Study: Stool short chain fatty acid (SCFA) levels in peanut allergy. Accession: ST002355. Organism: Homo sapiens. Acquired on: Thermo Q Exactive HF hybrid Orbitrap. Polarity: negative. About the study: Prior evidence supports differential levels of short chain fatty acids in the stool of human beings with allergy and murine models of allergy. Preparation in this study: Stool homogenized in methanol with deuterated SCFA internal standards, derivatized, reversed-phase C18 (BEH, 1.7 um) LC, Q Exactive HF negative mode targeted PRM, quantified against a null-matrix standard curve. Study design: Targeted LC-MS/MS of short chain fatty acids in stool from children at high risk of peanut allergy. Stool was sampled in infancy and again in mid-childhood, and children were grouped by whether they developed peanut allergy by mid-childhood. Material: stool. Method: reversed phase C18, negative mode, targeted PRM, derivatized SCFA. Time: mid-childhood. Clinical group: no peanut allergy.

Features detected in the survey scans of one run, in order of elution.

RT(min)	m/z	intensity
7.43	199.0972	6.7e3
7.43	249.0305	4.8e3
7.43	174.9965	2.3e4
7.43	235.9904	1.2e4
7.43	181.0156	1.2e4
7.43	356.1218	6.8e3
7.43	177.9516	5.8e3
7.43	187.8731	5.4e3
7.43	239.9351	5.1e3
7.43	220.9127	4.9e3
7.43	292.8707	4.8e3
7.44	310.1049	9.1e3
7.44	395.2114	5.0e3
7.45	168.0020	4.9e3
7.45	166.0138	6.8e3
7.46	178.0252	1.4e4
7.46	160.9147	5.1e3
7.46	325.0980	2.8e4
7.46	299.0267	7.8e3
7.46	280.9385	6.2e3
7.46	388.0941	5.7e3
7.46	420.8603	5.3e3
7.47	182.9212	1.0e4
7.47	239.0149	8.4e3
7.47	271.9022	5.0e3
7.47	220.9127	4.8e3
7.47	384.8630	4.7e3
7.47	166.0137	7.3e3
7.47	242.8755	6.9e3
7.47	298.8877	6.0e3
7.48	442.1488	7.0e3
7.48	330.8996	1.6e4
7.48	334.8810	5.9e3
7.48	160.8413	4.7e3
7.49	215.8683	3.0e4
7.49	199.8991	8.4e3
7.49	415.8672	6.1e3
7.50	194.9663	4.9e3
7.51	339.9103	8.1e3
7.51	322.1956	8.2e3
7.51	179.0344	8.2e3
7.51	226.1105	4.8e3
7.52	174.9975	2.1e4
7.52	438.8745	7.2e3
7.52	283.9472	6.9e3
7.52	400.0767	5.7e3
7.52	198.9222	5.4e3
7.52	416.8474	4.8e3
7.52	349.0794	2.5e4
7.52	422.2304	1.8e4
7.52	378.1676	9.3e3
7.52	224.8828	5.2e3
7.53	354.0713	1.5e4
7.53	319.1666	6.2e3
7.53	265.8512	8.4e3
7.53	485.2261	7.7e3
7.54	322.0604	9.4e3
7.54	244.9397	8.6e3
7.54	355.8557	5.6e3
7.54	216.9665	5.4e3
7.54	230.0241	5.3e3
7.55	199.8989	7.1e3
7.55	154.0138	5.8e3
7.55	348.9910	5.4e3
7.55	248.8909	5.0e3
7.55	327.9743	1.5e4
7.55	196.9435	5.3e3
7.55	204.9664	1.2e4
7.55	365.8893	9.1e3
7.55	171.9404	5.8e3
7.55	422.9455	4.8e3
7.56	235.9925	5.8e3
7.56	181.0172	5.4e3
7.56	389.1800	1.2e4
7.56	208.0361	1.1e4
7.56	309.8569	1.0e4
7.57	215.0097	1.6e4
7.57	199.8985	7.1e3
7.57	220.9127	5.0e3
7.57	196.0248	2.8e4
7.57	314.9244	1.0e4
7.57	453.9272	5.5e3
7.57	166.0138	5.0e3
7.58	174.9145	2.3e4
7.58	330.0502	1.0e4
7.58	489.8717	7.0e3
7.58	364.1885	6.5e3
7.58	207.8774	5.8e3
7.58	402.8994	5.7e3
7.58	332.9325	4.9e3
7.59	199.8992	8.9e3
7.59	439.1015	5.3e3
7.59	276.9225	4.9e3
7.60	378.1677	8.0e3
7.60	249.0302	5.1e3
7.61	174.9962	2.3e4
7.61	181.0154	1.1e4
7.61	271.9247	6.0e3
7.61	384.8755	5.0e3
7.61	354.8973	4.8e3
7.61	380.9233	6.7e3
7.61	243.0103	6.6e3
7.61	255.0664	5.9e3
7.62	415.1382	2.3e4
7.62	364.1408	1.9e4
7.62	240.0449	7.0e3
7.62	261.8927	6.1e3
7.62	339.1187	5.4e3
7.62	216.9370	4.8e3
7.63	420.8418	2.1e4
7.63	446.0678	5.0e3
7.63	337.1218	1.3e4
7.63	369.1324	6.1e3
7.63	241.8921	5.1e3
7.64	381.0517	1.0e4
7.64	411.8554	5.9e3
7.65	199.8988	8.9e3
7.65	242.8758	6.9e3
7.65	420.8603	4.9e3
7.65	277.8770	1.0e4
7.65	325.9068	6.0e3
7.65	164.8954	5.5e3
7.65	382.9120	5.2e3
7.65	180.8123	5.0e3
7.66	218.9702	8.2e3
7.66	172.9291	5.3e3
7.66	363.8891	5.2e3
7.66	237.9561	5.0e3
7.66	356.9245	5.0e3
7.66	199.8991	7.7e3
7.66	158.0144	5.3e3
7.66	482.8780	5.2e3
7.67	339.9122	9.6e3
7.67	166.0137	5.2e3
7.68	182.9880	2.0e4
7.68	217.8654	2.0e4
7.68	215.0097	1.9e4
7.68	237.9246	8.6e3
7.68	213.1130	6.7e3
7.68	267.8483	6.6e3
7.69	235.9920	1.1e4
7.69	181.0170	1.0e4
7.70	300.9195	5.2e3
7.70	354.8962	4.8e3
7.71	363.8763	6.0e3
7.71	166.0138	5.0e3
7.71	235.8616	1.2e4
7.71	222.0519	9.7e3
7.71	267.8871	5.4e3
7.71	151.0392	5.0e3
7.71	441.8933	4.8e3
7.73	228.9941	1.6e4
7.73	235.9899	1.3e4
7.73	264.9096	6.2e3
7.73	402.8993	4.9e3
7.73	241.0390	2.3e4
7.73	189.1128	1.1e4
7.73	199.8992	9.2e3
7.73	384.8630	5.9e3
7.73	270.9488	5.5e3
7.73	288.0444	4.9e3
7.73	223.0283	1.5e4
7.73	207.9840	5.4e3
7.74	287.0448	2.6e4
7.74	300.0630	1.1e4
7.74	420.2148	6.8e3
7.74	266.0786	2.1e4
7.74	283.0688	8.5e3
7.74	430.8617	7.9e3
7.74	384.8755	6.2e3
7.74	256.0497	5.4e3
7.75	174.9145	2.3e4
7.76	187.8883	4.8e3
7.78	174.9152	1.9e4
7.78	199.8990	7.8e3
7.78	237.9077	4.8e3
7.78	369.9060	1.3e4
7.78	201.9058	7.5e3
7.78	178.9935	5.3e3
7.78	196.9435	4.9e3
7.79	271.9022	6.2e3
7.79	256.9374	5.6e3
7.79	209.8335	5.1e3
7.79	199.8991	7.8e3
7.80	230.9862	5.7e3
7.81	436.8777	1.8e4
7.81	171.1021	1.6e4
7.81	293.8852	1.5e4
7.81	289.0934	9.1e3
7.81	352.8726	6.0e3
7.81	456.8795	5.2e3
7.82	215.0097	2.8e4
7.82	284.0714	1.8e4
7.82	185.9684	5.9e3
7.82	301.0310	5.8e3
7.82	174.9967	2.3e4
7.82	199.8991	7.6e3
7.82	172.9820	7.5e3
7.82	302.1825	7.4e3
7.82	243.0107	7.0e3
7.82	294.9822	6.5e3
7.82	171.0194	5.6e3
7.82	187.9413	1.3e4
7.82	174.9259	7.2e3
7.82	151.0393	4.8e3
7.82	187.8731	4.8e3
7.83	433.8373	5.3e3
7.83	254.9417	6.5e3
7.83	280.9385	5.3e3
7.83	356.9246	4.8e3
7.84	315.0952	8.2e3
7.84	320.0868	4.9e3
7.84	214.1074	4.7e3
7.84	392.8469	4.9e3
7.85	321.1209	1.1e4
7.85	441.8932	5.9e3
7.85	226.9002	5.0e3
7.85	332.9326	4.9e3
7.85	165.8937	9.2e3
7.85	199.8991	9.0e3
7.85	162.8384	5.2e3
7.85	261.8512	1.5e4
7.85	370.8872	1.5e4
7.85	314.8744	1.0e4
7.85	193.9318	7.6e3
7.85	400.9099	7.6e3
7.85	225.9156	6.4e3
7.85	160.8413	5.2e3
7.85	311.8523	5.1e3
7.85	295.9057	4.9e3
7.85	173.1178	4.8e3
7.86	174.9135	2.2e4
7.86	160.9348	8.6e3
7.86	296.0892	5.8e3
7.86	481.8774	5.7e3
7.86	198.9223	4.9e3
7.87	223.0951	1.1e4
7.87	223.9019	6.8e3
7.87	199.0972	5.0e3
7.87	291.0831	4.8e3
7.87	325.0947	2.3e4
7.87	308.1449	1.7e4
7.87	250.1027	1.5e4
7.87	316.0710	1.3e4
7.87	200.9978	1.1e4
7.87	248.0679	7.1e3
7.87	376.9852	5.7e3
7.87	362.9729	5.1e3
7.88	296.1083	1.2e4
7.88	313.0987	6.2e3
7.88	348.0817	5.3e3
7.88	350.0131	5.0e3
7.88	273.0634	2.5e4
7.88	305.1260	1.4e4
7.88	199.8991	7.8e3
7.89	311.1692	7.4e3
7.89	287.9131	4.9e3
7.89	207.8365	1.4e4
7.89	204.9366	5.9e3
7.90	274.9606	7.2e3
7.90	174.9153	2.0e4
7.90	247.0838	1.4e4
7.90	310.0798	5.6e3
7.90	293.0897	1.1e4
7.90	185.9156	7.8e3
7.90	377.8444	5.9e3
7.90	166.9073	5.4e3
7.91	277.9145	1.3e4
7.91	415.8672	6.7e3
7.91	363.8763	5.8e3
7.91	216.9370	5.1e3
7.92	207.9758	5.0e3
7.92	389.0546	5.6e3
7.93	182.8995	9.4e3
7.93	363.8891	5.3e3
7.93	174.9964	2.3e4
7.93	252.0127	7.9e3
7.93	186.9335	6.6e3
7.93	193.0502	6.4e3
7.94	184.0246	2.1e4
7.94	266.9481	2.0e4
7.94	175.9927	1.3e4
7.94	223.0916	1.3e4
7.94	328.9480	1.1e4
7.94	327.8974	7.4e3
7.94	380.9234	6.3e3
7.94	333.8955	6.3e3
7.94	325.9069	6.0e3
7.94	400.0769	5.5e3
7.94	151.0393	4.9e3
7.94	382.9121	4.8e3
7.94	206.0069	2.1e4
7.94	354.0714	1.5e4
7.94	201.0150	6.7e3
7.94	369.1747	6.5e3
7.94	237.9449	6.2e3
7.94	290.9495	5.2e3
7.94	168.0020	4.9e3
7.95	220.0727	9.9e3
7.95	322.0605	8.4e3
7.95	183.9127	4.9e3
7.95	354.8981	4.8e3
7.95	268.8688	4.8e3
7.95	349.0796	1.9e4
7.95	318.8753	6.1e3
7.95	350.0132	5.9e3
7.95	242.0339	5.4e3
7.95	168.0296	1.1e4
7.95	230.9000	7.1e3
7.96	199.8993	8.9e3
7.96	216.9665	5.0e3
7.96	152.9246	7.2e3
7.96	271.9248	6.6e3
7.97	389.1251	1.1e4
7.97	343.1192	1.0e4
7.98	184.8892	5.9e3
7.99	253.0696	5.8e3
7.99	190.9468	1.2e4
7.99	324.8592	6.4e3
7.99	209.8336	6.2e3
7.99	356.9246	5.2e3
7.99	163.8967	2.5e4
7.99	174.9138	2.3e4
7.99	180.9288	1.2e4
7.99	272.9546	6.3e3
7.99	254.9418	4.8e3
8.00	185.0814	2.0e4
8.00	189.9207	1.2e4
8.00	248.0679	1.1e4
8.00	323.0792	9.6e3
8.00	249.9051	6.2e3
8.00	323.9386	5.9e3
8.00	376.1521	5.3e3
8.00	363.0953	3.0e4
8.00	242.8751	7.7e3
8.01	320.8913	1.1e4
8.01	350.8588	7.4e3
8.01	231.9554	6.9e3
8.01	444.8918	5.6e3
8.02	336.0762	2.7e4
8.02	424.8190	8.1e3
8.02	172.9407	2.7e4
8.02	414.0927	1.0e4
8.03	368.0869	2.8e4
8.03	362.8761	2.0e4
8.03	209.9351	1.4e4
8.03	294.9857	1.4e4
8.03	364.1349	1.3e4
8.04	309.1399	1.9e4
8.05	152.0457	2.2e4
8.05	182.1008	3.0e4
8.05	436.0223	2.8e4
8.05	208.9316	2.8e4
8.05	264.0784	2.3e4
8.06	355.0658	2.7e4
8.06	420.9075	2.6e4
8.06	459.1585	2.6e4
8.06	395.0204	2.5e4
8.06	361.0828	2.3e4
8.06	225.5723	2.2e4
8.06	209.1120	2.2e4
8.06	332.0273	1.7e4
8.06	368.0348	1.5e4
8.07	325.9936	2.6e4
8.07	317.0038	2.4e4
8.07	329.1553	2.3e4
8.07	323.0845	2.0e4
8.07	361.9985	1.8e4
8.07	291.8840	2.4e4
8.07	304.1440	2.1e4
8.07	188.9327	1.4e4
8.08	261.1600	3.1e4
8.08	340.1038	3.0e4
8.08	200.9977	1.8e4
8.08	414.8906	1.6e4
8.09	396.8917	2.4e4
8.09	351.9697	2.0e4
8.09	297.9011	1.9e4
8.09	208.0724	1.5e4
8.09	362.8759	1.7e4
8.09	462.8798	9.8e3
8.10	174.9964	2.3e4
8.10	226.9178	1.7e4
8.10	307.8910	1.5e4
8.10	185.0815	1.4e4
8.10	154.8977	1.3e4
8.10	308.1257	1.2e4
8.10	235.9898	1.2e4
8.10	154.9179	1.1e4
8.10	294.8855	1.0e4
8.10	326.1881	8.5e3
8.10	265.8901	1.7e4
8.10	162.0190	1.5e4
8.10	252.9968	1.2e4
8.10	190.9469	1.1e4
8.10	160.9348	1.0e4
8.10	171.9464	9.8e3
8.10	339.8850	9.7e3
8.10	157.0499	9.0e3
8.11	163.8967	2.4e4
